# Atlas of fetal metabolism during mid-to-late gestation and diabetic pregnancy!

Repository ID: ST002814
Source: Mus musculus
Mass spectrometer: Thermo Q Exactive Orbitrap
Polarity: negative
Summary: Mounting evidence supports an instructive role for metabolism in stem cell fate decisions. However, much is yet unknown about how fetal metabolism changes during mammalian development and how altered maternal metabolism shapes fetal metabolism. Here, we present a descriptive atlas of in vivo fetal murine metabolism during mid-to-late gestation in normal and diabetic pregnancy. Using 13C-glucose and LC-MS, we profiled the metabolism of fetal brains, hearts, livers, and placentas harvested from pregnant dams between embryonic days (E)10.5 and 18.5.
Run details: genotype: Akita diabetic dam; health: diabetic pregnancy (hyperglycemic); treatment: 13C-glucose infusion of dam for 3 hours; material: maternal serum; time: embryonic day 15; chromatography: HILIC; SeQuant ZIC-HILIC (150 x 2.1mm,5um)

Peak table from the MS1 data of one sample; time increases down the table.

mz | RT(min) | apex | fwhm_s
180.957 | 16.04 | 5.9e4 | 131
234.944 | 16.04 | 4.8e4 | 49
294.910 | 16.04 | 4.7e4 | 95
460.841 | 16.04 | 3.4e4 | 39
323.873 | 16.04 | 3.2e4 | 28
320.889 | 16.04 | 2.4e4 | 53
343.869 | 16.04 | 2.4e4 | 18
72.968 | 16.04 | 2.0e4 | 214
442.829 | 16.04 | 1.9e4 | 35
262.903 | 16.04 | 1.5e4 | 60
326.850 | 16.04 | 1.3e4 | 32
206.936 | 16.04 | 1.2e4 | 137
118.007 | 16.04 | 1.2e4 | 173
169.086 | 16.04 | 1.2e4 | 88
244.905 | 16.10 | 1.6e5 | 39
310.876 | 16.10 | 1.4e5 | 35
264.907 | 16.10 | 6.4e4 | 43
246.929 | 16.10 | 6.2e4 | 63
482.822 | 16.10 | 3.9e4 | 28
448.835 | 16.10 | 3.8e4 | 17
160.948 | 16.10 | 3.2e4 | 169
426.853 | 16.10 | 3.1e4 | 28
316.892 | 16.10 | 2.8e4 | 42
382.864 | 16.10 | 2.6e4 | 28
260.922 | 16.10 | 2.3e4 | 42
548.793 | 16.10 | 1.6e4 | 18
386.845 | 16.10 | 1.4e4 | 63
386.860 | 16.10 | 1.3e4 | 25
355.999 | 16.10 | 1.3e4 | 46
324.872 | 16.10 | 1.2e4 | 18
486.819 | 16.10 | 1.2e4 | 42
246.903 | 16.10 | 1.2e4 | 25
94.991 | 16.15 | 4.6e5 | 24
350.869 | 16.15 | 1.1e5 | 25
416.840 | 16.15 | 1.0e5 | 21
182.956 | 16.15 | 7.6e4 | 21
370.871 | 16.15 | 5.7e4 | 17
377.981 | 16.15 | 5.0e4 | 46
330.879 | 16.15 | 4.6e4 | 28
300.915 | 16.15 | 4.3e4 | 28
368.866 | 16.15 | 4.3e4 | 10
388.863 | 16.15 | 3.9e4 | 14
312.901 | 16.15 | 3.5e4 | 42
335.881 | 16.15 | 3.1e4 | 14
417.974 | 16.15 | 2.3e4 | 28
352.894 | 16.15 | 2.3e4 | 145
454.837 | 16.15 | 2.1e4 | 17
450.828 | 16.15 | 1.7e4 | 21
483.945 | 16.15 | 1.6e4 | 21
182.955 | 16.21 | 7.2e4 | 48
373.883 | 16.21 | 7.0e4 | 14
436.842 | 16.21 | 4.4e4 | 14
303.901 | 16.21 | 3.9e4 | 14
250.919 | 16.21 | 3.2e4 | 17
500.823 | 16.21 | 2.4e4 | 17
432.856 | 16.21 | 2.2e4 | 17
182.990 | 16.27 | 9.2e4 | 60
505.831 | 16.27 | 6.4e4 | 14
366.884 | 16.27 | 6.1e4 | 24
538.818 | 16.27 | 5.3e4 | 14
417.860 | 16.27 | 4.9e4 | 17
419.865 | 16.27 | 4.3e4 | 20
101.979 | 16.27 | 3.4e4 | 17
313.901 | 16.27 | 2.5e4 | 10
243.979 | 16.27 | 2.2e4 | 113
134.984 | 16.38 | 1.3e5 | 67
82.972 | 16.38 | 1.1e5 | 29
145.122 | 16.38 | 3.9e4 | 254
171.065 | 16.38 | 3.5e4 | 337
100.979 | 16.44 | 1.5e5 | 39
754.078 | 16.44 | 1.5e5 | 20
789.400 | 16.44 | 1.3e5 | 23
182.934 | 16.44 | 1.0e5 | 41
873.375 | 16.44 | 6.9e4 | 13
666.778 | 16.44 | 6.2e4 | 20
160.963 | 16.44 | 5.4e4 | 24
178.974 | 16.44 | 4.6e4 | 38
100.994 | 16.49 | 3.0e5 | 20
200.956 | 16.49 | 2.5e5 | 36
228.955 | 16.49 | 2.2e5 | 14
696.774 | 16.49 | 1.4e5 | 26
767.411 | 16.49 | 1.4e5 | 16
732.089 | 16.49 | 1.3e5 | 23
332.899 | 16.49 | 1.1e5 | 26
983.667 | 16.49 | 8.7e4 | 23
100.957 | 16.55 | 4.9e5 | 36
228.838 | 16.55 | 4.7e5 | 26
147.961 | 16.55 | 4.1e5 | 26
122.970 | 16.55 | 3.4e5 | 33
166.978 | 16.55 | 2.4e5 | 19
294.767 | 16.55 | 2.3e5 | 26
122.975 | 16.55 | 2.3e5 | 20
166.898 | 16.55 | 2.2e5 | 33
140.932 | 16.55 | 2.1e5 | 29
877.703 | 16.55 | 1.8e5 | 26
206.869 | 16.55 | 1.7e5 | 26
334.731 | 16.55 | 1.7e5 | 23
163.992 | 16.55 | 1.2e5 | 29
184.975 | 16.55 | 1.2e5 | 29
686.273 | 16.55 | 8.8e4 | 20
166.971 | 16.55 | 7.6e4 | 19
115.000 | 16.55 | 6.6e4 | 17
103.411 | 16.55 | 5.2e4 | 14
122.961 | 16.61 | 4.6e5 | 26
293.918 | 16.61 | 4.6e5 | 23
359.890 | 16.61 | 3.9e5 | 20
908.703 | 16.61 | 3.5e5 | 16
738.753 | 16.61 | 3.4e5 | 29
294.845 | 16.61 | 3.2e5 | 16
188.926 | 16.61 | 2.9e5 | 23
182.987 | 16.61 | 2.9e5 | 36
303.908 | 16.61 | 2.8e5 | 19
449.859 | 16.61 | 2.7e5 | 16
166.932 | 16.61 | 2.6e5 | 33
310.933 | 16.61 | 2.6e5 | 20
124.000 | 16.61 | 2.6e5 | 33
383.887 | 16.61 | 2.4e5 | 20
188.956 | 16.61 | 2.4e5 | 19
190.953 | 16.61 | 2.4e5 | 26
122.956 | 16.61 | 2.3e5 | 16
122.959 | 16.61 | 2.2e5 | 26
188.918 | 16.61 | 2.2e5 | 13
266.928 | 16.61 | 2.1e5 | 33
162.935 | 16.61 | 2.1e5 | 26
400.778 | 16.61 | 2.0e5 | 23
162.980 | 16.61 | 2.0e5 | 19
791.736 | 16.61 | 1.9e5 | 26
334.957 | 16.61 | 1.8e5 | 23
844.718 | 16.61 | 1.7e5 | 23
184.939 | 16.61 | 1.7e5 | 33
228.904 | 16.61 | 1.7e5 | 13
372.891 | 16.61 | 1.6e5 | 23
270.978 | 16.61 | 1.6e5 | 23
206.980 | 16.61 | 1.6e5 | 20
184.992 | 16.61 | 1.6e5 | 23
568.830 | 16.61 | 1.5e5 | 16
400.652 | 16.61 | 1.5e5 | 19
100.991 | 16.61 | 1.5e5 | 19
183.023 | 16.61 | 1.5e5 | 29
296.918 | 16.61 | 1.5e5 | 19
162.966 | 16.61 | 1.5e5 | 19
188.924 | 16.61 | 1.5e5 | 23
206.938 | 16.61 | 1.4e5 | 26
134.970 | 16.61 | 1.4e5 | 63
416.897 | 16.61 | 1.4e5 | 16
376.905 | 16.61 | 1.3e5 | 19
143.031 | 16.61 | 1.3e5 | 36
163.012 | 16.61 | 1.2e5 | 23
560.312 | 16.61 | 1.2e5 | 19
749.758 | 16.61 | 1.2e5 | 26
73.726 | 16.61 | 1.1e5 | 16
362.889 | 16.61 | 1.1e5 | 16
91.242 | 16.61 | 1.0e5 | 26
315.400 | 16.61 | 1.0e5 | 16
306.920 | 16.61 | 9.6e4 | 16
286.924 | 16.61 | 9.5e4 | 13
321.913 | 16.61 | 9.4e4 | 19
166.941 | 16.61 | 9.3e4 | 16
312.852 | 16.61 | 9.1e4 | 19
165.013 | 16.61 | 9.0e4 | 26
144.954 | 16.61 | 8.8e4 | 20
91.636 | 16.61 | 8.8e4 | 16
109.984 | 16.61 | 8.6e4 | 13
402.882 | 16.61 | 8.5e4 | 20
580.310 | 16.61 | 8.0e4 | 26
183.982 | 16.66 | 4.6e5 | 23
652.786 | 16.66 | 4.3e5 | 20
654.785 | 16.66 | 4.0e5 | 26
590.811 | 16.66 | 3.8e5 | 16
771.739 | 16.66 | 3.5e5 | 29
526.825 | 16.66 | 3.1e5 | 19
204.969 | 16.66 | 3.0e5 | 26
270.941 | 16.66 | 2.9e5 | 23
256.926 | 16.66 | 2.8e5 | 23
389.875 | 16.66 | 2.5e5 | 19
164.976 | 16.66 | 2.3e5 | 26
401.077 | 16.66 | 2.2e5 | 16
81.989 | 16.66 | 2.0e5 | 29
802.736 | 16.66 | 2.0e5 | 29
202.951 | 16.66 | 1.9e5 | 20
141.020 | 16.66 | 1.9e5 | 23
399.882 | 16.66 | 1.9e5 | 19
601.802 | 16.66 | 1.8e5 | 19
150.961 | 16.66 | 1.3e5 | 33
180.959 | 16.66 | 1.3e5 | 23
643.794 | 16.66 | 1.3e5 | 26
91.637 | 16.66 | 1.3e5 | 16
168.971 | 16.66 | 1.2e5 | 29
99.041 | 16.66 | 1.2e5 | 29
489.851 | 16.66 | 1.1e5 | 16
248.995 | 16.66 | 1.0e5 | 16
760.748 | 16.66 | 1.0e5 | 26
537.829 | 16.66 | 9.9e4 | 20
100.217 | 16.66 | 8.7e4 | 13
290.931 | 16.66 | 8.2e4 | 23
719.259 | 16.66 | 7.2e4 | 29
228.940 | 16.71 | 3.3e5 | 29
188.945 | 16.71 | 3.3e5 | 29
228.956 | 16.71 | 3.3e5 | 19
250.939 | 16.71 | 2.8e5 | 23
